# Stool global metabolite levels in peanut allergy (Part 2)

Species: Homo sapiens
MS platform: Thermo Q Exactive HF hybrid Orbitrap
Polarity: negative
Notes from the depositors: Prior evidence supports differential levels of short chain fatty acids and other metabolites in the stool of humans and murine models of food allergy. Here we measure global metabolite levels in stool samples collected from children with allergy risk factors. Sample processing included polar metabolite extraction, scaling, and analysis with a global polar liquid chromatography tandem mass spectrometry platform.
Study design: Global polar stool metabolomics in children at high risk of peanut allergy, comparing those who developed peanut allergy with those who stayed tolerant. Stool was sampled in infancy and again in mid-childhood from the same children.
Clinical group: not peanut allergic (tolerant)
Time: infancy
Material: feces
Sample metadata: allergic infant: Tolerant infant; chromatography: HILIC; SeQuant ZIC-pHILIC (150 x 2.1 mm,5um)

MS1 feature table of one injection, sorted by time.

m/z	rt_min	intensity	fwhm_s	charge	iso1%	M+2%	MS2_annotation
87.0534	5.18	4.7e5	25	-	-	-
210.1242	5.20	1.2e6	28	1	14	-
87.0523	5.20	7.1e5	19	-	-	-
253.0594	5.20	5.5e5	20	-	-	-
253.1307	5.23	7.5e7	30	1	8	-
193.0835	5.23	4.2e5	31	-	-	-
87.0590	5.26	8.5e6	10	-	-	-
87.0294	5.26	8.1e6	17	1	5	-
253.2037	5.29	6.0e5	25	-	-	-
87.0584	5.31	7.6e6	11	1	7	-
192.5819	5.31	2.3e6	57	2	25	-
253.0563	5.31	5.4e5	18	-	-	-
87.0441	5.34	6.7e8	28	1	5	-
231.1347	5.34	9.5e5	52	-	-	-
119.0164	5.34	7.7e5	8	-	-	-
386.1721	5.36	1.2e6	43	1	30	-	C20H24N3O5-
144.0657	5.39	4.5e5	19	-	-	-
87.0297	5.42	8.5e6	14	-	-	-
165.0550	5.45	3.3e7	28	1	4	-
180.0331	5.45	5.4e6	23	1	3	-
479.2258	5.45	1.1e6	19	1	20	-
345.2280	5.45	9.3e5	18	-	-	-	C18H33O6-
184.0608	5.45	6.4e5	34	-	-	-
459.1999	5.45	5.6e5	17	-	-	-
87.0150	5.45	5.2e5	8	-	-	-
172.1100	5.48	9.0e5	21	2	28	-
87.0586	5.50	5.2e6	8	-	-	-
144.0659	5.50	5.5e5	13	-	-	-
153.0300	5.50	5.0e5	8	-	-	-
178.0465	5.55	1.0e7	16	1	1	-
357.1013	5.55	1.8e6	18	1	19	5
111.0191	5.55	1.4e6	13	-	-	-
178.5483	5.55	9.0e5	19	2	15	-
227.0670	5.55	4.4e5	21	-	-	-
87.0299	5.58	1.7e6	8	-	-	-
224.0563	5.58	8.6e5	19	-	-	-
225.1487	5.58	6.5e5	8	-	-	-
356.1827	5.58	5.3e5	30	-	-	-
251.1122	5.58	4.9e5	76	2	28	-
122.0239	5.61	2.1e6	14	1	3	-
238.0718	5.61	7.9e5	22	1	17	-
210.0881	5.64	2.9e6	20	-	-	-
190.0505	5.66	4.7e5	22	-	-	-
87.0591	5.69	8.8e5	5	-	-	-
204.0664	5.72	2.2e6	17	1	6	-
166.0173	5.74	6.7e6	17	1	3	2
225.0276	5.74	7.2e5	15	1	11	-
225.0880	5.77	8.0e7	28	1	11	-
181.9947	5.77	1.3e6	13	-	-	-
451.1835	5.77	8.8e5	22	1	22	-	C20H27N4O8-
247.0698	5.77	4.3e5	28	1	13	-
239.1036	5.79	5.9e5	25	-	-	-
168.0331	5.79	4.6e5	32	-	-	-
245.1393	5.79	4.4e5	26	1	11	-
225.1498	5.81	5.0e5	11	1	11	-
111.0190	5.84	3.6e6	21	1	2	-
225.0289	5.84	4.3e5	12	-	-	-
159.0295	5.89	4.9e5	16	-	-	-
143.0456	5.89	4.2e5	16	-	-	-
158.0453	5.91	2.3e6	13	-	-	-
115.0393	5.91	5.3e5	24	-	-	-
188.0925	5.94	2.0e6	25	-	-	-
254.0705	5.96	2.6e6	21	-	-	-
132.0659	5.96	1.0e6	16	-	-	-
165.0415	5.96	9.3e5	14	1	4	-
181.0172	5.99	5.6e5	17	-	-	-
103.0392	6.01	8.4e5	20	-	-	-
186.0768	6.01	6.8e5	21	1	8	-
208.0755	6.01	4.0e5	23	-	-	-
112.9847	6.06	8.3e5	63	-	-	-
184.0612	6.06	7.6e5	20	-	-	-
269.1256	6.08	5.1e5	21	-	-	-
178.0505	6.10	7.3e6	21	1	6	-
217.1192	6.10	1.3e6	32	1	8	-
84.0080	6.10	4.2e5	28	-	-	-
211.0723	6.12	1.8e7	29	1	8	-	C9H11N2O4-
131.0705	6.12	5.4e6	23	1	3	-
87.0078	6.12	1.4e6	17	-	-	-
243.1235	6.12	7.1e5	36	-	-	-
202.0718	6.12	6.5e5	25	1	8	-
201.0878	6.12	6.0e5	23	-	-	-
158.0816	6.15	3.4e6	24	1	4	-
179.0379	6.17	5.0e5	24	-	-	-
73.0396	6.22	8.4e5	4	-	-	-
230.0885	6.29	6.7e5	27	2	21	-
73.0395	6.32	1.7e6	10	1	3	-
160.0069	6.32	6.8e5	19	-	-	-
73.0171	6.34	1.9e6	18	1	4	-
165.0300	6.34	9.5e5	20	1	6	-
517.2516	6.34	4.4e5	31	1	28	-
218.1032	6.36	2.7e6	22	1	7	-
144.0296	6.36	1.2e6	19	1	6	-
261.1343	6.39	4.8e5	23	1	15	-
73.0284	6.41	1.2e8	20	1	4	-
185.5740	6.43	5.9e5	26	-	-	-
73.0172	6.46	1.6e6	11	-	-	-
129.0186	6.46	4.0e5	16	-	-	-
157.0864	6.48	1.6e6	20	1	5	-
241.1079	6.48	9.5e5	23	1	12	-
283.1186	6.48	6.5e5	19	-	-	-
142.0503	6.48	4.6e5	18	-	-	-
174.0766	6.55	1.8e6	17	1	4	2
250.1044	6.55	1.0e6	23	2	29	-
147.0657	6.57	5.3e5	23	1	8	-
503.2359	6.57	4.1e5	33	1	22	-
166.0173	6.60	3.3e7	21	-	-	-
130.0500	6.60	3.0e6	18	1	2	-
181.0502	6.60	7.8e5	16	1	5	-
251.0785	6.60	6.5e5	16	1	7	-
82.9530	6.60	6.0e5	10	-	-	-
73.0398	6.60	4.9e5	12	-	-	-
117.0547	6.68	1.0e7	20	1	3	-
168.0131	6.68	1.3e6	16	1	3	-
167.0207	6.68	1.2e6	17	-	-	-
187.1083	6.70	1.4e6	27	1	5	-
169.0612	6.70	1.1e6	16	1	4	3
144.0659	6.70	1.1e6	20	-	-	-
157.0612	6.82	2.7e6	29	1	3	-
185.0452	6.85	6.5e5	17	1	6	-
135.0657	6.87	4.2e5	16	1	5	-
133.0500	6.92	5.7e5	20	-	-	-
110.0238	6.99	9.9e5	16	1	2	-
156.0296	7.02	1.2e6	16	1	3	-
160.0609	7.04	2.9e6	23	1	3	-
139.0505	7.04	1.3e6	19	1	3	-
176.0560	7.04	4.2e5	19	-	-	-
164.0711	7.07	1.4e7	17	1	8	-
243.1238	7.07	1.9e6	38	-	-	-	C12H19O5-
174.0984	7.07	9.3e5	15	-	-	-
188.0924	7.16	1.5e6	28	1	5	-
203.1034	7.16	4.2e5	27	-	-	-
174.0403	7.18	1.5e6	21	-	-	-
91.0390	7.25	1.5e6	8	1	1	-
161.0449	7.29	8.7e6	18	1	4	-
205.0351	7.29	4.9e6	18	1	4	1
172.0610	7.29	4.2e6	28	1	4	1
173.0563	7.32	4.6e5	19	1	6	-
128.0526	7.41	1.4e6	16	1	5	5
150.0658	7.43	1.9e6	17	-	-	-
301.1408	7.46	6.1e6	20	1	10	1
103.0391	7.46	5.7e5	22	-	-	-
180.0522	7.50	4.1e6	20	-	-	-
290.1248	7.62	2.9e6	15	1	7	-
135.0113	7.62	1.2e6	19	-	-	-
174.0767	7.62	5.7e5	23	-	-	-
130.0864	7.64	2.9e7	23	1	6	-
137.1037	7.64	7.3e5	15	-	-	-
181.0362	7.69	3.2e6	18	1	3	-
267.0836	7.69	9.9e5	12	1	6	-
244.0323	7.69	5.3e5	15	1	5	-
344.1254	7.72	2.7e6	11	1	15	1	C17H18N3O5-
204.0875	7.72	2.6e6	14	1	5	-
171.5583	7.72	1.7e6	12	-	-	-
201.1129	7.72	4.9e5	9	1	7	-
407.1208	7.72	4.3e5	11	1	15	-
337.1521	7.75	2.8e6	16	1	10	1
292.1039	7.75	9.7e5	11	1	9	-
119.0341	7.77	1.7e6	13	1	2	9
276.1089	7.80	9.1e5	10	1	7	-	C11H18NO7-
128.0344	7.82	1.0e7	9	1	2	-
190.0717	7.82	2.0e6	10	1	5	-
161.0450	7.82	1.3e6	11	1	4	-
194.0455	7.82	9.0e5	11	1	6	-
155.0091	7.85	3.2e6	10	1	2	-
157.0612	7.85	1.6e6	16	1	4	-
206.0455	7.85	8.7e5	11	1	9	-
111.0191	7.85	6.0e5	10	-	-	-
266.0896	7.85	4.9e5	18	1	11	-
139.0507	7.85	4.7e5	11	-	-	-
265.0679	7.90	1.8e6	11	1	5	-
202.0718	7.93	2.9e7	13	1	9	1
223.0834	7.93	1.1e6	14	1	6	3
405.1517	7.93	9.3e5	10	1	14	-	C16H25N2O10-
189.0878	7.96	7.3e5	11	-	-	-
199.0974	8.01	6.6e5	13	1	7	-
187.0721	8.04	1.2e6	15	1	4	-
152.0347	8.04	4.4e5	13	1	7	-
137.1038	8.07	8.5e5	16	-	-	-
173.0927	8.07	5.7e5	18	1	6	-
139.0062	8.09	3.2e6	11	-	-	-
144.0295	8.09	1.5e6	11	1	3	-
287.1252	8.12	9.9e6	14	1	9	1
191.1073	8.12	4.6e6	13	1	9	-
241.1081	8.12	3.1e6	13	1	6	-
235.0976	8.12	2.9e6	13	1	8	-
117.0442	8.12	2.5e6	13	-	-	-
190.0996	8.12	2.1e6	12	1	9	-
120.0495	8.12	4.6e5	13	-	-	-
121.0447	8.15	1.1e6	13	-	-	-
146.0451	8.18	2.9e6	13	1	3	-
143.0580	8.18	1.4e6	14	-	-	-
257.1143	8.18	4.5e5	14	1	12	-
251.1122	8.20	5.2e5	14	2	21	-
288.1090	8.20	4.4e5	16	1	12	-
148.0430	8.26	1.0e7	16	1	3	2
137.0348	8.26	7.2e6	15	1	4	-
159.0768	8.26	2.7e6	15	1	3	-
218.0668	8.26	5.9e5	15	1	7	-
154.0570	8.26	5.0e5	15	-	-	-
124.9905	8.28	1.4e7	13	1	1	2
189.0336	8.28	4.8e5	16	-	-	-
203.0823	8.33	2.5e6	15	1	7	-
175.0607	8.33	1.1e6	14	1	5	-
217.1080	8.37	1.6e6	14	1	5	-
185.0217	8.37	5.5e5	14	-	-	-
174.0767	8.41	1.2e6	14	1	3	-
276.1091	8.43	4.5e6	14	1	7	1
214.0832	8.43	1.8e6	15	-	-	-
137.5500	8.46	6.8e5	13	-	-	-
260.0776	8.46	6.6e5	14	1	8	-
189.0876	8.51	4.2e5	20	1	7	-
179.0556	8.56	1.7e6	17	-	-	-
75.0077	8.56	4.9e5	13	-	-	-
173.0562	8.58	2.8e6	23	1	3	-
189.0765	8.58	5.6e5	28	1	5	-
170.9963	8.61	2.8e6	14	1	2	2
151.0254	8.63	3.1e6	18	1	3	-
216.0875	8.63	7.7e5	17	1	6	-
333.0960	8.65	8.6e6	16	1	8	1
228.0988	8.65	6.5e5	28	1	9	-
187.0972	8.67	1.9e6	11	1	5	8
93.0441	8.67	6.4e5	11	-	-	-
239.0925	8.80	1.7e6	13	1	7	-
292.1040	8.80	5.2e5	13	-	-	-
179.5559	8.82	1.5e6	15	2	12	-
360.1204	8.82	8.6e5	13	1	13	-
175.0719	8.85	1.6e6	12	1	3	-
159.0656	8.89	1.4e6	13	1	3	3
88.0394	8.92	6.2e5	13	-	-	-
187.0357	8.94	1.5e6	13	1	3	-
177.0400	8.94	1.4e6	13	1	3	6
128.0708	9.01	2.1e6	17	1	3	-
157.0248	9.01	1.2e6	12	1	2	5
175.0608	9.01	4.9e5	19	1	5	-
111.0190	9.04	1.2e6	12	1	2	-
204.0875	9.04	7.0e5	14	1	6	-
122.9748	9.06	1.4e6	67	-	-	-
189.0764	9.06	4.8e5	12	1	6	-
294.0654	9.08	4.9e5	14	1	9	5
116.0707	9.12	1.8e7	16	1	4	-
122.0847	9.12	4.6e5	15	-	-	-
216.0876	9.14	2.4e6	12	1	6	-
191.0557	9.14	1.1e6	13	1	4	-
227.0230	9.21	1.6e6	21	1	4	3
290.0883	9.21	5.1e5	16	1	10	-
105.0184	9.21	4.6e5	12	-	-	-
155.0013	9.24	2.0e6	11	1	1	3
259.1301	9.24	1.5e6	25	1	8	-
292.1040	9.24	6.7e5	14	1	10	-
504.2205	9.33	1.3e6	22	-	-	-
304.1040	9.33	1.0e6	21	-	-	-
180.0772	9.35	5.7e5	15	1	7	-
174.0403	9.38	6.2e5	14	1	4	-
114.0550	9.40	3.7e6	18	1	2	-
144.1022	9.40	1.2e6	15	1	4	-
179.0556	9.43	2.5e6	18	-	-	-
190.0717	9.46	1.8e6	12	1	4	-
187.1083	9.46	5.6e5	14	1	8	-
170.9963	9.51	6.6e6	15	1	2	2
259.0937	9.51	3.6e6	12	1	8	1
180.0661	9.56	1.2e7	16	1	8	-
190.0934	9.56	8.0e5	11	-	-	-
221.0663	9.56	4.1e5	15	1	7	-
175.0606	9.61	1.6e7	15	1	6	1
202.0717	9.63	2.1e6	14	1	4	-
173.0815	9.66	5.4e5	11	1	5	-
245.1142	9.68	5.6e5	35	1	8	-
167.0204	9.75	5.8e6	14	1	4	-
335.0495	9.75	4.1e5	9	1	8	-
165.0398	9.90	5.9e6	15	1	3	-
191.0557	9.90	4.2e5	15	1	5	-
292.1041	9.92	3.8e6	22	1	7	1
220.1188	9.95	6.4e5	14	1	7	-
144.1023	9.95	5.1e5	13	1	4	-
188.0560	9.95	4.8e5	11	1	5	-
206.1031	9.98	1.1e6	14	1	5	-
149.0448	10.00	1.2e6	11	1	2	2
164.0381	10.00	1.2e6	11	-	-	-
172.0609	10.03	2.4e6	13	1	4	-
253.0718	10.08	5.7e5	11	1	9	-
190.0717	10.08	4.4e5	25	1	6	-
262.0934	10.13	2.6e6	14	1	6	1
138.0188	10.15	3.3e6	22	1	3	-
307.0673	10.17	2.3e6	15	1	7	1
298.0700	10.17	7.3e5	11	1	7	23
102.0550	10.21	7.9e5	16	-	-	-
96.9687	10.23	8.5e6	15	1	0	38
202.0718	10.23	2.4e6	12	1	4	1
203.0670	10.25	5.7e5	13	1	6	-
166.0616	10.30	6.5e5	13	1	5	-
197.8077	10.32	1.0e6	5	-	-	-
195.8106	10.32	8.2e5	5	-	-	-
245.1143	10.38	1.4e6	18	1	5	-	Val-Glu, C10H18N2O5 [M-H]-
189.0765	10.40	4.5e5	13	1	5	-
196.0248	10.45	1.2e6	13	1	4	-
100.9846	10.52	8.1e5	180	-	-	-
219.0509	10.52	7.7e5	12	1	4	-
159.0657	10.56	5.2e5	14	1	4	-
290.0884	10.58	1.4e6	13	1	7	1
176.0559	10.62	8.7e5	30	-	-	-
165.0398	10.67	2.9e6	16	1	3	1
230.0128	10.73	1.8e6	14	1	5	2
188.0560	10.73	1.1e6	15	-	-	-
231.0984	10.83	8.0e5	15	1	7	-
298.1144	10.87	1.2e6	11	1	7	-
189.0764	10.87	5.5e5	14	1	6	-
201.0071	10.87	5.1e5	14	-	-	-
118.0499	10.90	6.4e6	15	1	2	-
154.0614	10.94	1.6e6	16	1	4	-
195.0506	10.94	1.1e6	17	1	5	-
254.0669	10.94	4.0e5	16	1	13	-
131.0341	10.97	5.9e5	16	1	5	-
163.0728	11.01	8.8e5	15	-	-	-
202.0353	11.01	4.5e5	25	1	7	-
161.0448	11.07	9.0e6	20	1	4	-
165.0186	11.09	1.1e7	16	1	7	-
246.0618	11.09	1.2e6	14	1	7	-
229.0827	11.09	4.6e5	21	1	8	-
121.0286	11.11	9.0e5	14	1	4	-
196.0280	11.18	4.5e6	14	1	3	2
242.0516	11.18	1.0e6	31	1	5	-
462.1729	11.18	4.2e5	15	1	22	-
88.0393	11.20	9.1e6	17	1	2	-
179.0555	11.20	1.8e6	37	1	4	-
231.0872	11.20	8.2e5	11	1	8	-
245.0777	11.20	5.6e5	14	1	8	5
193.0349	11.20	5.3e5	14	-	-	-
113.0235	11.20	4.5e5	39	1	5	-
215.1146	11.22	5.8e5	14	1	8	-
278.0880	11.22	4.5e5	24	1	11	-
146.0450	11.27	6.8e6	13	1	3	-
191.0555	11.27	1.2e6	15	1	5	-	C7H11O6-
304.0707	11.33	9.4e5	13	1	9	5
188.0559	11.35	2.8e7	16	1	6	1
145.0498	11.37	3.6e6	13	1	3	-
313.0711	11.37	6.3e5	13	1	11	3
123.9812	11.40	1.2e6	9	-	-	-
124.0308	11.40	1.1e6	8	1	4	5
124.0064	11.43	1.0e8	17	1	2	5
249.0220	11.43	1.1e7	13	1	2	6
167.9966	11.43	8.1e5	16	-	-	-
163.9993	11.43	5.4e5	20	-	-	-
125.0058	11.43	4.4e5	9	-	-	-
271.0040	11.45	6.5e5	16	-	-	-
145.0610	11.50	6.6e6	15	1	2	-
124.0319	11.50	8.6e5	5	1	5	6
204.0508	11.50	4.9e5	23	1	9	-
187.1083	11.54	3.8e6	14	1	6	1
123.9815	11.56	8.4e5	11	-	-	-
232.0460	11.56	6.2e5	15	1	9	-
175.0607	11.58	4.4e5	13	1	8	-
188.1035	11.61	7.9e5	11	1	5	-
200.0560	11.65	1.6e6	13	1	5	-
218.0666	11.65	4.1e5	21	-	-	-
173.0563	11.68	4.3e5	14	-	-	-
146.0766	11.71	9.2e5	9	1	5	-
110.9842	11.73	2.8e6	16	-	-	-
102.0550	11.73	1.7e6	12	-	-	-
128.0345	11.73	1.4e6	13	1	5	-
152.0590	11.73	7.9e5	13	-	-	-
146.0450	11.76	8.6e7	14	1	6	1
315.0810	11.76	4.4e5	13	1	11	-
168.0272	11.78	1.6e6	14	1	4	-
166.0140	11.78	4.3e5	17	-	-	-
146.0130	11.80	6.7e5	10	-	-	-
174.0402	11.85	2.7e7	13	1	5	1
131.0340	11.90	1.3e7	22	-	-	-
186.0403	11.90	4.2e6	15	1	4	-
177.0399	11.90	2.2e6	32	1	3	-
187.0243	11.94	3.3e6	14	1	4	1
116.0707	11.94	2.7e6	15	1	2	-
154.0116	11.98	4.7e5	12	-	-	-
132.0293	12.01	2.5e7	14	1	3	-
147.0290	12.01	1.9e7	14	1	4	1
137.0399	12.01	5.5e5	12	-	-	-
218.0126	12.03	9.7e5	11	1	6	3
474.1464	12.03	5.6e5	13	1	20	5
159.0293	12.08	8.6e5	21	1	4	-
201.0513	12.08	5.8e5	13	1	5	-
74.0237	12.08	5.6e5	14	-	-	-
224.0232	12.10	9.3e5	12	-	-	-
228.1715	12.10	8.5e5	17	1	7	-
163.0065	12.10	4.7e5	12	1	5	4
161.0448	12.12	4.3e6	19	1	3	1
104.0343	12.15	3.0e6	15	1	1	-
217.0828	12.20	1.4e6	13	1	6	-
190.0352	12.20	5.2e5	10	1	6	-
247.0933	12.23	4.4e5	17	1	8	-
174.0878	12.30	2.3e7	15	1	6	-
131.0816	12.30	4.8e6	14	1	2	1
349.1841	12.30	8.7e5	10	1	10	-
196.0698	12.30	5.8e5	14	1	5	-
257.1030	12.32	6.1e5	12	1	10	-
147.0291	12.39	3.6e7	15	1	5	1
117.0183	12.39	3.1e7	13	1	3	-
129.0184	12.41	1.7e6	12	1	3	-
73.0284	12.41	7.6e5	35	-	-	-
230.0126	12.48	5.0e5	11	1	7	-
179.0555	12.48	4.0e5	19	1	7	-
341.1092	12.50	2.6e6	16	1	9	1
